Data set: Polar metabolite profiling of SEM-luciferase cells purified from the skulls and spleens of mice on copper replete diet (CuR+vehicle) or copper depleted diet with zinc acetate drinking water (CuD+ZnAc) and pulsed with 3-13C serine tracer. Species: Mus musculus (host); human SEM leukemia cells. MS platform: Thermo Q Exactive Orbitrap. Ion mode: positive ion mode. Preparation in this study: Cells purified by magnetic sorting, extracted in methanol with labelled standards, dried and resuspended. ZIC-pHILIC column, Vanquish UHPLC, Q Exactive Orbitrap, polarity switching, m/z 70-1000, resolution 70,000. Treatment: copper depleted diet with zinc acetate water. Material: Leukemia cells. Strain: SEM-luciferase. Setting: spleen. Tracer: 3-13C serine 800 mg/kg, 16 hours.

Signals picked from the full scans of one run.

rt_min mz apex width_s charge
4.79 120.065 6.0e6 5 -
4.79 176.139 5.6e6 19 -
4.81 130.158 1.1e7 14 -
4.81 118.082 2.6e6 14 -
4.81 138.048 2.5e6 7 -
4.83 118.082 2.4e6 7 -
4.88 138.048 3.9e6 5 -
4.88 88.075 1.5e6 10 -
4.92 206.098 1.8e6 21 -
4.96 188.070 1.9e7 23 -
4.96 216.131 1.6e6 22 -
4.98 205.095 1.5e7 22 -
4.98 156.071 1.5e7 22 -
4.98 133.031 4.6e6 22 1
4.98 138.048 4.6e6 6 -
4.98 199.107 1.6e6 21 -
5.00 150.058 2.5e7 23 1
5.02 130.158 1.1e7 5 -
5.02 189.073 2.2e6 22 -
5.08 101.071 1.4e6 5 -
5.13 185.091 5.4e6 8 1
5.13 203.102 1.7e6 26 -
5.21 102.055 2.0e7 13 -
5.36 102.055 2.5e7 22 1
5.36 130.159 2.5e7 27 1
5.36 120.065 2.4e7 44 -
5.42 74.096 3.2e6 31 -
5.50 192.049 1.3e6 21 1
5.58 349.071 3.0e6 5 -
5.58 233.072 2.9e6 5 -
5.58 332.047 2.8e6 5 -
5.58 410.051 2.1e6 5 -
5.58 383.074 1.7e6 6 -
5.58 347.056 1.6e6 7 -
5.58 275.079 1.4e6 5 -
5.58 294.072 1.4e6 5 -
5.58 276.062 1.2e6 5 -
5.59 130.086 1.9e6 18 1
5.69 74.096 3.0e6 7 -
5.77 124.100 3.0e6 27 -
5.77 222.094 2.5e6 62 -
5.77 178.122 2.3e6 52 -
5.79 72.081 2.9e6 25 1
5.90 241.150 2.4e6 21 1
5.92 102.127 1.1e7 14 1
5.92 836.886 1.8e6 29 1
5.96 165.050 2.4e6 22 1
5.98 158.153 7.9e6 17 1
6.13 117.073 8.2e6 25 1
6.13 537.971 3.8e6 12 1
6.13 463.063 1.6e6 12 1
6.13 275.079 1.6e6 13 -
6.15 116.070 1.5e8 25 1
6.15 122.084 1.5e7 25 -
6.15 70.065 3.1e6 25 1
6.15 322.063 1.6e6 14 1
6.17 120.065 1.8e7 18 1
6.17 378.120 1.1e7 13 1
6.17 229.150 1.4e6 17 -
6.21 263.068 1.0e8 17 1
6.21 245.059 3.3e7 16 1
6.21 170.092 2.4e7 14 1
6.21 115.039 4.8e6 8 1
6.21 321.115 3.4e6 18 1
6.21 308.122 1.9e6 25 1
6.23 285.048 1.5e7 17 1
6.23 145.099 4.4e6 7 -
6.23 90.091 1.9e6 15 -
6.23 227.052 1.5e6 22 -
6.27 182.080 5.0e7 15 1
6.27 192.108 2.2e7 15 -
6.27 136.075 1.2e7 15 1
6.27 165.054 1.2e7 15 1
6.27 123.044 4.8e6 15 1
6.27 147.043 2.9e6 14 1
6.27 119.049 2.8e6 15 1
6.27 188.100 2.1e6 15 -
6.27 112.086 1.8e6 8 -
6.27 191.104 1.6e6 14 -
6.27 73.076 1.5e6 9 -
6.29 174.084 4.8e6 15 -
6.29 444.124 2.7e6 14 -
6.31 88.112 4.9e6 17 -
6.32 74.096 5.1e6 36 -
6.32 380.129 1.9e6 15 -
6.36 145.099 3.2e6 6 -
6.38 74.096 4.6e6 9 -
6.38 262.084 1.3e6 17 -
6.40 189.086 1.4e6 17 -
6.46 721.473 1.9e6 155 1
6.48 162.112 1.6e8 21 1
6.48 112.086 3.5e6 5 -
6.48 111.091 2.4e6 133 1
6.48 160.133 1.6e6 22 1
6.48 457.278 1.5e6 118 -
6.48 122.071 1.4e6 7 -
6.48 140.081 1.2e6 7 -
6.50 146.117 2.1e7 21 1
6.50 113.107 2.5e6 121 -
6.50 444.354 2.4e6 94 -
6.54 124.086 6.1e6 7 -
6.57 236.010 1.6e6 52 -
6.57 249.102 1.4e6 18 -
6.59 385.109 2.9e6 18 1
6.61 88.112 8.7e6 35 1
6.67 175.107 3.2e6 17 1
6.69 112.087 1.6e6 5 -
6.75 166.053 2.3e6 18 1
6.86 104.070 2.8e6 21 -
6.86 810.102 1.3e6 20 -
6.90 192.050 5.0e7 25 1
6.90 247.052 1.4e7 27 1
6.90 318.992 1.4e7 17 1
6.92 647.424 6.7e6 84 -
6.92 322.999 6.5e6 17 1
6.92 269.032 4.2e6 25 1
6.94 122.081 2.0e6 18 -
7.05 73.076 2.2e6 5 -
7.07 112.087 1.6e6 7 -
7.11 292.000 5.2e6 33 -
7.11 333.022 1.3e6 33 -
7.19 130.158 7.1e6 66 1
7.21 262.121 2.6e6 14 1
7.25 648.428 3.1e6 82 -
7.29 148.096 1.2e6 18 -
7.32 252.138 1.5e6 18 -
7.34 214.030 1.4e6 13 -
7.36 174.039 6.7e6 19 1
7.36 102.055 4.4e6 62 -
7.36 246.085 3.9e6 18 1
7.36 232.038 3.1e6 11 -
7.36 191.102 1.8e6 17 -
7.36 204.042 1.4e6 80 -
7.36 291.059 1.4e6 11 -
7.36 250.086 1.3e6 49 -
7.38 212.093 1.9e7 25 1
7.42 338.327 8.8e6 18 1
7.42 160.060 3.7e6 14 -
7.42 219.094 2.2e6 17 1
7.42 236.085 2.1e6 14 -
7.42 257.069 1.2e6 18 -
7.44 120.065 1.0e7 13 -
7.44 235.100 2.1e6 14 -
7.44 235.098 1.8e6 13 -
7.46 189.086 2.3e6 16 -
7.46 316.085 1.7e6 14 1
7.48 235.088 3.4e8 15 1
7.48 257.056 1.3e7 13 -
7.48 74.096 6.8e6 45 -
7.48 298.077 6.4e6 11 1
7.48 217.079 3.4e6 15 1
7.48 179.040 2.6e6 24 -
7.48 403.061 2.0e6 11 1
7.48 714.031 1.7e6 19 -
7.48 283.040 1.5e6 21 -
7.50 259.052 2.0e6 11 -
7.51 258.056 1.6e6 13 -
7.53 715.030 1.7e7 22 1
7.53 338.036 8.2e6 22 -
7.53 719.024 4.0e6 23 -
7.53 342.028 2.6e6 23 -
7.53 177.043 2.6e6 24 -
7.53 391.033 2.4e6 21 -
7.53 707.042 2.2e6 23 -
7.53 287.034 2.0e6 21 -
7.53 133.073 1.8e6 6 -
7.53 503.020 1.5e6 22 -
7.55 713.033 2.0e7 23 -
7.55 711.036 1.6e7 23 1
7.55 104.106 8.7e6 7 -
7.55 709.039 8.4e6 23 1
7.55 340.031 6.5e6 22 -
7.55 412.095 5.0e6 11 1
7.55 444.031 4.6e6 21 -
7.55 336.039 4.1e6 23 -
7.55 499.026 4.0e6 19 -
7.55 448.025 3.5e6 19 -
7.55 497.029 3.0e6 21 -
7.55 501.023 2.6e6 22 -
7.55 118.079 2.3e6 6 -
7.55 442.033 1.6e6 21 -
7.55 552.026 1.5e6 6 -
7.55 721.021 1.2e6 22 -
7.55 554.023 1.2e6 16 1
7.57 74.096 8.7e6 14 -
7.57 90.055 6.4e6 6 -
7.57 446.027 5.2e6 21 -
7.57 362.067 4.9e6 25 -
7.57 285.037 2.6e6 22 -
7.57 450.021 1.5e6 21 -
7.57 411.098 1.4e6 10 -
7.57 361.070 1.2e6 26 -
7.59 132.065 1.9e7 14 1
7.59 393.030 2.1e6 22 -
7.59 410.051 1.5e6 24 -
7.59 258.129 1.4e6 19 -
7.61 257.989 1.8e6 10 -
7.63 120.065 5.4e7 8 1
7.63 156.076 4.9e7 13 1
7.63 165.087 1.7e7 14 -
